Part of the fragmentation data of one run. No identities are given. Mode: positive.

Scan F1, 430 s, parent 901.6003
#MZ,height
219.1748,73.5
362.1700,9.8
369.3477,8.4
524.2669,11.2
534.5240,39.2
552.5394,10.0
564.3474,10.6
743.4430,11.6
784.4910,18.0
786.6102,10.8
798.5320,9.8
799.5078,34.2
800.6006,15.3
813.6254,13.6
814.6152,47.4
841.6344,9.0
848.6791,36.0
866.6771,8.0
883.7066,8.0
884.6549,13.2
884.7076,36.6
901.6039,100.0

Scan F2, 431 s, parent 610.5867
#MZ,height
59.0636,14.4
161.1342,1.8
312.2591,2.2
339.2810,1.7
369.3531,40.6
395.3695,1.6
534.5168,2.7
575.4907,8.7
575.5126,3.5
593.4649,3.9
610.5842,100.0

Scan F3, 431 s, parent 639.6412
#MZ,height
88.1129,47.2
224.0572,4.6
264.2674,16.3
271.2063,4.0
369.3406,5.5
370.3540,12.0
509.2589,2.8
510.2691,12.0
516.5225,3.7
534.5269,37.0
552.5336,16.6
553.5352,2.9
566.2368,1.9
566.2519,2.9
566.3442,5.8
622.2991,5.4
622.3201,19.6
622.4056,33.3
622.4383,3.0
639.6324,100.0

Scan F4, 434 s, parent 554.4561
#MZ,height
264.2689,18.9
265.2717,33.5
266.2747,17.0
283.2815,4.7
369.3511,19.7
518.5192,9.5
536.5295,100.0

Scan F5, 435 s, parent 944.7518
#MZ,height
277.2171,5.0
599.4938,3.7
613.4817,3.2
615.4965,26.0
627.4572,15.9
629.4739,5.5
785.5807,5.7
791.6190,3.5
809.6270,3.5
873.6879,4.4
891.7034,26.9
909.7078,70.7
927.7099,2.9
944.7465,100.0

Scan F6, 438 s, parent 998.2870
#MZ,height
223.0645,1.5
266.9959,1.4
281.0505,4.2
297.0866,1.3
299.0606,1.6
341.0167,4.7
355.0706,16.8
359.0265,1.3
369.3525,1.1
371.1026,18.0
429.0886,11.3
445.1183,12.4
503.1038,6.4
519.1407,2.2
575.5081,2.2
788.6189,1.2
962.7319,1.2
963.2524,11.5
963.6930,1.8
980.7100,1.0
981.7054,1.0
998.2855,100.0

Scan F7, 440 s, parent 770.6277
#MZ,height
335.2215,5.0
369.3517,100.0
385.2190,9.6
617.4916,7.7
685.5524,5.3
703.5640,7.9
735.5560,8.3
753.5629,21.6

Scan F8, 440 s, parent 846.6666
#MZ,height
184.0721,11.5
788.6130,100.0

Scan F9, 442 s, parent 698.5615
#MZ,height
367.3347,12.8
369.3507,100.0
370.3522,5.9
383.3297,7.8
385.3415,5.4
663.5437,17.7
681.5737,4.5
698.5667,71.4

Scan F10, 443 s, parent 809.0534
#MZ,height
88.1135,18.8
184.0740,76.7
369.3498,18.7
397.3837,10.0
463.3324,7.4
508.3560,6.3
535.3591,8.7
575.5016,10.5
577.5206,18.9
580.5440,8.7
625.5676,10.8
721.5423,6.1
731.5428,6.2
748.5549,7.3
749.5654,22.2
750.5729,6.1
773.6142,11.6
788.6152,100.0
789.6151,29.2
790.6415,8.5
791.5746,9.2
791.6096,11.7

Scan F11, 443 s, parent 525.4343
#MZ,height
109.1041,11.2
184.0687,14.5
184.0770,9.3
369.3488,100.0
383.3698,69.9
508.5034,32.2

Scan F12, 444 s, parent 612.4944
#MZ,height
227.1279,7.8
369.3508,100.0
371.3562,4.8
552.4302,6.7
595.4731,12.1
612.4937,81.6

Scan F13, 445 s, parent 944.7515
#MZ,height
277.2154,4.6
293.2104,3.6
369.3508,9.8
391.2821,8.9
554.4534,7.7
599.4991,8.7
615.4948,20.5
627.4579,27.1
629.4706,3.0
631.4897,15.1
785.5884,3.4
787.6010,5.5
795.6094,2.8
809.6269,9.4
827.6353,7.5
873.6928,5.3
891.7012,47.2
909.7117,65.8
927.7219,4.0
944.7471,100.0

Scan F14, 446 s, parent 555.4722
#MZ,height
369.3510,38.6
370.3554,100.0
538.4322,5.8

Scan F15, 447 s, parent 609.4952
#MZ,height
59.0627,13.6
135.1167,0.8
147.1225,1.0
205.0887,0.9
217.1963,1.3
219.2134,1.0
224.1024,0.8
281.1251,1.1
282.2819,4.0
313.2765,3.1
314.2738,2.3
339.2160,0.8
341.3352,0.8
369.3469,5.8
370.3575,7.1
574.4899,18.7
591.5900,2.1
592.4931,6.6
592.5223,1.6
609.4932,100.0

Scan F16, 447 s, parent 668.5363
#MZ,height
135.1160,1.9
369.2617,5.4
369.3501,16.5
370.3495,3.5
370.3680,2.2
383.3276,6.4
395.2837,13.7
397.2932,8.6
423.3100,13.0
549.4841,46.6
549.5256,2.9
633.5536,2.1
668.5414,100.0

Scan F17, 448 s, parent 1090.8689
#MZ,height
369.3513,100.0
537.4293,10.7
554.4547,95.8
1090.8569,61.3

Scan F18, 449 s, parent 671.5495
#MZ,height
136.1241,8.0
147.1199,16.6
161.1357,11.6
179.1764,9.2
313.2783,4.0
339.2907,8.4
369.3567,84.8
370.3527,100.0
397.2887,22.8
398.2876,22.8
398.3091,13.7
412.3051,13.9
426.3082,9.4
426.3290,23.6
524.4711,85.7
549.4901,10.7
550.4449,5.4
566.4485,21.8
613.4788,11.3

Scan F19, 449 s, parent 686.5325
#MZ,height
299.1960,4.6
317.2140,5.5
369.3503,55.3
370.3534,25.9
383.3311,80.8
384.3347,100.0

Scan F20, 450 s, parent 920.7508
#MZ,height
279.2295,1.9
293.2108,2.0
369.3536,1.8
507.3615,1.8
547.3869,1.7
575.4976,5.8
577.5082,1.8
589.4836,8.0
591.4980,10.0
605.4756,8.0
611.4558,1.7
629.4767,19.9
631.4869,1.8
761.6015,1.7
763.6135,2.4
767.6256,1.6
803.6326,2.8
867.7040,12.9
885.7114,28.5
902.7018,1.6
903.6938,2.0
920.7432,100.0

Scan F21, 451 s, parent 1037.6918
#MZ,height
219.1740,55.1
325.1820,17.8
369.3473,13.3
381.2401,14.8
480.2424,11.2
510.2599,14.9
550.3183,9.5
566.3205,28.2
577.5154,12.6
698.4073,15.4
728.4208,30.2
766.4742,11.9
778.4022,17.7
784.4939,26.6
834.4899,10.3
890.5276,24.4
916.5922,16.7
946.5851,42.3
984.7303,13.0
1002.6605,100.0
1020.6605,63.8
1020.7359,22.9

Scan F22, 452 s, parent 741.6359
#MZ,height
301.2152,5.7
319.2258,6.9
320.2289,4.1
337.2345,11.5
338.2400,8.2
369.3510,66.7
370.3552,100.0
371.3587,36.5
372.3631,15.5
373.1998,10.7
670.5582,10.5
688.5684,9.6
706.5806,46.6

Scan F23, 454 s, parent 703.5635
#MZ,height
184.0722,6.7
299.1997,3.4
317.2098,5.8
335.2198,10.2
369.3499,84.8
370.3544,4.6
383.3306,25.0
384.3324,20.8
385.3424,9.6
685.5590,11.7
686.5584,5.0
703.5597,100.0

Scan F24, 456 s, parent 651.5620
#MZ,height
59.0634,13.7
100.1095,2.2
175.1574,1.4
273.2603,0.9
369.3511,4.7
370.3608,15.1
371.3584,1.6
383.3225,3.2
383.3680,3.2
591.4705,1.3
634.5120,2.7
651.5534,100.0

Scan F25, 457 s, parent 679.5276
#MZ,height
165.1715,4.1
195.1318,5.6
277.2186,5.4
293.1740,6.4
367.3319,8.2
369.3515,59.1
370.3474,6.2
370.3691,4.1
383.3316,52.2
384.3339,100.0
385.3362,39.7
644.6307,5.5
661.5580,19.2
662.5412,12.5
663.4526,25.9

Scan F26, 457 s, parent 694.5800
#MZ,height
313.2735,4.3
367.3340,4.4
369.3498,24.3
383.3288,26.8
397.2931,29.9
421.2947,40.1
495.2631,10.3
549.4831,16.4
551.3221,4.3
575.4990,100.0
579.5326,85.3
659.5363,4.6
676.5648,5.4
677.5413,27.4

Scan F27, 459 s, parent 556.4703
#MZ,height
151.0740,5.0
161.1348,4.6
369.3525,100.0
397.3838,38.9
539.4412,17.3
556.4754,24.1

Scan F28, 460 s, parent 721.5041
#MZ,height
59.0634,6.8
317.2081,1.1
335.2181,1.0
353.2289,2.1
367.3384,0.8
368.3385,0.9
369.3509,14.3
370.3544,14.2
371.3589,1.8
383.3279,1.0
384.3312,1.4
421.3015,0.8
422.2993,0.9
423.3118,0.8
576.5005,1.2
580.5370,4.4
602.5165,2.5
668.5464,3.4
686.5583,2.5
703.5703,2.0
704.5646,2.7
721.5057,100.0

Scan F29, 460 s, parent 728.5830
#MZ,height
161.1304,3.0
313.2738,2.8
367.3360,6.3
369.3505,51.6
549.4854,65.1
551.5076,5.6
686.4576,2.8
693.5570,5.3
728.5806,100.0

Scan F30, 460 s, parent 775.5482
#MZ,height
184.0745,100.0
185.0756,10.7
205.0844,8.3
369.3503,36.3
370.3540,38.2
477.3562,15.7
478.3585,19.2
503.3804,9.0
504.3677,8.7
507.3837,10.3
559.4180,53.7
573.4226,22.5
574.4783,7.7
575.3806,7.8
577.5144,12.6
600.5179,6.9
609.4119,9.2
631.4257,6.8
703.5258,9.4
757.5900,7.6
758.5917,22.0
758.6238,7.5

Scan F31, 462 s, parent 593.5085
#MZ,height
175.1502,4.6
225.1634,10.5
313.2740,27.7
337.2764,6.4
339.2958,7.3
369.3522,20.2
575.5000,100.0
593.5029,57.9

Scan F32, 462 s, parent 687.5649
#MZ,height
147.1193,4.5
161.1321,5.7
247.2469,4.2
259.2435,4.3
301.2147,11.3
319.2302,9.7
337.2753,4.9
340.2867,4.4
367.3336,7.0
369.3504,100.0
370.3467,4.6
383.3335,19.8
652.5337,20.2
669.5510,21.2
669.5828,7.7
670.5504,15.4
687.5718,74.8

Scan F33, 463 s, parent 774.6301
#MZ,height
175.1468,0.7
184.0733,13.5
346.2066,0.8
369.3520,14.1
371.1970,0.6
477.3579,3.6
479.3710,0.9
501.3622,0.7
503.3745,0.7
573.4930,0.8
599.5057,1.5
703.5740,0.6
714.5538,1.0
716.5632,0.6
721.5286,1.2
739.5753,1.5
757.5728,0.9
757.6007,2.6
772.1481,1.3
774.6318,100.0

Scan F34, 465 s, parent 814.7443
#MZ,height
125.0006,4.7
184.0739,100.0
185.0770,34.4
796.6755,14.6
812.0651,10.0

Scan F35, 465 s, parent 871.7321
#MZ,height
184.0734,13.4
813.6811,100.0

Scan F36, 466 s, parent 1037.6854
#MZ,height
217.1631,2.8
219.1745,6.5
370.3511,1.0
381.2427,4.5
383.2556,2.0
578.5236,1.5
616.3070,2.7
672.3566,5.5
722.3390,2.3
728.4261,11.2
778.4039,1.9
789.2092,1.2
834.4622,7.2
890.5280,6.8
890.5712,2.4
933.6378,4.2
946.5844,23.8
977.6595,1.0
1002.6161,1.0
1002.6686,4.1
1019.7196,2.3
1037.6947,100.0

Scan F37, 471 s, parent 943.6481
#MZ,height
219.1741,100.0
362.1733,11.5
524.2650,7.0
550.4963,7.8
564.3394,24.5
575.5009,12.5
576.5079,20.8
581.3437,10.0
588.2714,7.6
600.4905,6.7
632.3335,11.6
669.4838,6.6
686.3838,8.8
688.3849,9.0
743.4473,11.9
799.5106,52.3
826.5331,12.4
890.6830,11.3
907.6971,7.5
908.7051,41.6
926.7205,25.7
943.6439,80.3

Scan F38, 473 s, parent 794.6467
#MZ,height
184.0734,4.6
369.3522,20.3
435.3095,24.2
437.3267,16.6
477.3517,4.1
495.3651,4.7
521.3769,9.0
577.5153,22.1
579.5225,4.8
601.5155,100.0
699.5517,5.4
717.5637,7.8
759.6102,39.5
776.6270,6.7
777.6152,4.4

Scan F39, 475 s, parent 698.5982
#MZ,height
295.2253,4.3
367.3349,29.6
369.3500,100.0
425.3182,10.1
579.5236,11.1
645.5656,5.1
663.5694,16.6

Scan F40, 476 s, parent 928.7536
#MZ,height
277.2156,5.5
599.5004,16.1
611.4612,24.1
613.4809,4.2
615.4963,21.3
875.7081,39.4
893.7186,100.0
911.7209,5.0
928.7442,91.9

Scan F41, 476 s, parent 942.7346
#MZ,height
549.4849,4.1
573.4821,2.0
575.5021,12.2
577.5171,2.5
599.4997,1.4
601.5119,2.9
613.4813,1.0
615.4971,2.7
625.4438,2.6
627.4556,2.0
631.4913,1.2
643.4514,3.6
645.4688,3.4
651.4639,3.1
653.4634,0.8
669.4677,3.1
811.6078,0.8
889.6895,6.3
907.6956,17.0
924.7175,2.0
925.7036,14.6
942.7347,100.0

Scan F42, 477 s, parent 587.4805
#MZ,height
313.2742,17.4
314.2778,18.3
369.3516,8.4
552.5065,100.0
570.5233,5.8
587.4752,7.9

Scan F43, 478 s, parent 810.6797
#MZ,height
184.0724,32.4
264.2680,15.2
369.3515,8.3
577.5211,4.3
612.6042,11.9
630.6160,45.6
648.6191,7.3
792.6675,100.0

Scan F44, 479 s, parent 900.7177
#MZ,height
277.2188,3.6
571.4768,2.2
577.5257,2.0
589.4794,13.7
611.4710,2.4
627.4604,10.0
813.6824,4.0
847.6769,3.9
865.6904,11.7
883.7006,43.4
900.7222,100.0

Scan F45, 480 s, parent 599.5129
#MZ,height
59.0627,15.7
123.1144,1.0
231.1007,22.3
243.2304,1.4
369.3512,3.9
370.3543,2.5
397.3817,4.6
599.5140,100.0

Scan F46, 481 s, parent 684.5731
#MZ,height
147.1199,1.5
175.1544,1.0
221.0835,1.0
243.2137,0.9
287.2823,1.1
316.2270,5.4
328.2236,0.9
341.0173,2.1
355.0693,2.6
369.3519,14.3
370.3505,1.4
384.3432,1.5
400.9755,1.1
411.3080,8.4
429.0924,4.3
439.3451,2.2
551.5027,9.8
565.5289,1.5
648.6280,1.4
666.5486,1.3
666.6351,1.8
684.5707,100.0

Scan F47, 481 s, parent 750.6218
#MZ,height
347.1849,1.4
369.3515,32.1
383.3665,8.6
397.3790,1.4
451.3383,4.3
453.3560,14.9
477.3563,24.3
479.3690,3.8
505.3875,1.4
575.5024,17.7
603.5285,2.1
603.5512,1.3
690.5341,1.6
715.5450,3.3
732.5772,1.3
733.5795,6.7
750.6179,100.0

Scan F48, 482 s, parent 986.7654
#MZ,height
369.3537,1.7
370.3556,1.1
575.4988,3.6
576.5048,1.1
577.5148,12.9
596.4901,0.7
601.5163,3.7
603.5300,3.8
651.4550,1.2
653.4841,0.7
669.4722,1.6
671.4805,0.7
677.4778,1.0
687.4941,0.8
695.4850,2.3
915.7030,1.7
915.7299,0.8
933.7134,8.4
951.7228,11.8
968.7496,1.4
969.7317,3.8
986.7569,100.0

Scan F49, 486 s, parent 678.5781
#MZ,height
88.1142,16.2
171.1109,0.9
175.1464,1.7
259.2288,1.5
293.1705,2.0
293.2055,3.1
308.2181,0.9
310.2147,2.2
369.3553,21.3
370.3517,2.4
379.2910,2.5
383.3347,12.1
384.3336,9.0
384.3583,1.8
649.5165,0.9
660.5533,1.4
660.6223,2.8
661.5065,1.4
661.5247,8.2
661.5498,6.0
676.3824,1.4
678.5783,100.0

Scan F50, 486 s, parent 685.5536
#MZ,height
221.0852,7.0
281.0521,4.5
317.2124,25.9
341.0167,17.4
342.0193,17.6
355.0713,11.8
356.0704,11.2
369.3522,100.0
429.0884,19.7
430.0906,33.2
685.5571,68.5

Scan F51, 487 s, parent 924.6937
#MZ,height
293.2131,8.7
369.3524,20.6
467.3768,8.5
539.3317,8.9
547.4669,16.8
549.4753,12.4
573.5001,12.9
575.5070,36.0
579.5251,7.7
597.4892,9.4
599.5007,11.5
601.5165,14.0
625.4464,11.8
627.4526,34.2
629.4792,21.4
633.4503,10.2
661.4861,7.1
871.6847,12.4
871.7344,13.9
889.6903,87.1
906.7126,25.1
907.6962,100.0

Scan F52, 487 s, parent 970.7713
#MZ,height
323.2061,1.1
575.5040,6.0
576.5042,1.8
577.5179,12.4
579.5173,0.9
601.5169,5.4
603.5355,4.1
635.4611,1.4
653.4737,3.8
655.5000,2.6
661.4825,1.7
671.4890,1.4
679.4923,4.9
697.4940,1.6
819.6478,1.1
837.6495,1.4
899.7104,2.9
917.7220,12.2
935.7292,15.3
952.7405,1.1
953.7357,4.3
970.7632,100.0

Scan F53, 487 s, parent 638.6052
#MZ,height
337.2742,4.6
339.2896,29.5
341.3041,6.5
603.5344,100.0
621.5419,4.2

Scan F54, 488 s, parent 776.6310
#MZ,height
184.0734,4.4
348.2160,0.9
369.3498,4.3
477.3567,9.0
479.3751,5.7
502.3579,0.8
503.3730,10.2
505.3833,0.9
531.4054,1.7
549.4822,1.2
575.5049,2.5
577.5187,1.8
579.5366,1.3
601.5138,2.6
603.5292,0.8
698.5407,0.7
716.5596,4.1
720.5499,0.7
741.5863,1.1
758.6053,1.2
759.6097,11.4
776.6262,100.0

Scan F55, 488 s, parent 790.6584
#MZ,height
88.1127,24.8
184.0731,41.3
369.3482,7.4
491.3705,100.0
493.3882,89.4
516.3784,4.4
517.3820,18.6
519.4020,14.1
575.4963,9.7
601.5160,68.3
773.6248,34.0

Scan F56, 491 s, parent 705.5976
#MZ,height
317.2100,9.2
318.2159,6.8
319.2171,6.5
335.2218,11.7
336.2238,20.7
337.2276,12.1
368.3383,6.0
369.3511,81.7
370.3520,100.0
371.3569,23.8
670.5536,4.2
687.5684,13.3
687.6010,4.3
688.5725,19.4

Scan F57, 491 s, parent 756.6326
#MZ,height
369.3503,24.8
370.3556,13.9
371.3609,11.2
397.2992,4.4
423.3138,4.4
577.5198,100.0
721.5796,5.0

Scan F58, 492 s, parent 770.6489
#MZ,height
369.3502,21.0
370.3546,8.8
371.3591,7.9
411.3087,16.5
437.3259,24.1
577.5183,100.0
703.5601,14.4
735.6099,31.9

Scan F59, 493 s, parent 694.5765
#MZ,height
147.1196,3.1
233.2269,1.7
291.1985,2.1
309.2032,3.1
326.2379,2.9
369.3511,41.8
579.5325,19.4
630.6052,1.9
677.5450,4.7
694.5750,100.0

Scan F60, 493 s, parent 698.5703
#MZ,height
161.1322,4.4
367.3357,13.7
369.3512,100.0
385.3456,4.0
663.5746,9.7
698.5737,55.0

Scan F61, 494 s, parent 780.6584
#MZ,height
59.0634,8.5
335.2269,7.7
369.3513,100.0
397.3833,24.8
439.3396,6.1
465.3544,9.9
479.3732,6.7
481.3505,29.3
481.3797,15.8
506.3968,6.0
507.3677,67.5
509.3864,6.0
577.5186,61.5
579.5325,11.2
605.5401,9.7
685.5447,6.1
703.5710,12.1
745.5484,8.8
745.5957,9.9
745.6229,18.3
763.6029,13.5
763.6403,10.8

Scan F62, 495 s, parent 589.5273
#MZ,height
59.0636,39.7
221.1185,16.5
229.1423,6.9
369.3488,14.7
370.3515,4.9
550.6136,4.0
550.6422,9.3
589.5302,100.0

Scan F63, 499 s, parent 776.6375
#MZ,height
184.0732,2.8
313.2729,1.7
339.2871,1.6
369.3535,4.1
477.3569,13.9
503.3724,27.7
551.5043,2.0
577.5157,8.4
603.5345,1.9
716.5500,1.5
758.6026,1.1
759.6119,25.2
776.6271,100.0

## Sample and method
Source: Rattus norvegicus
Study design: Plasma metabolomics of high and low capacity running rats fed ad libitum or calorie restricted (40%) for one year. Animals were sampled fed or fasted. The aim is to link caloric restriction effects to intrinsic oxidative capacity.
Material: plasma
Method: reversed phase LC-QTOF
Time: 52 weeks of diet
Genotype: low capacity runner
Treatment: ad libitum feeding
Feeding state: Fed
Project: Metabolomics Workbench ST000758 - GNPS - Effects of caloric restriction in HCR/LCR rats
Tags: Metabolomics Workbench, ST000758, MS analysis
Repository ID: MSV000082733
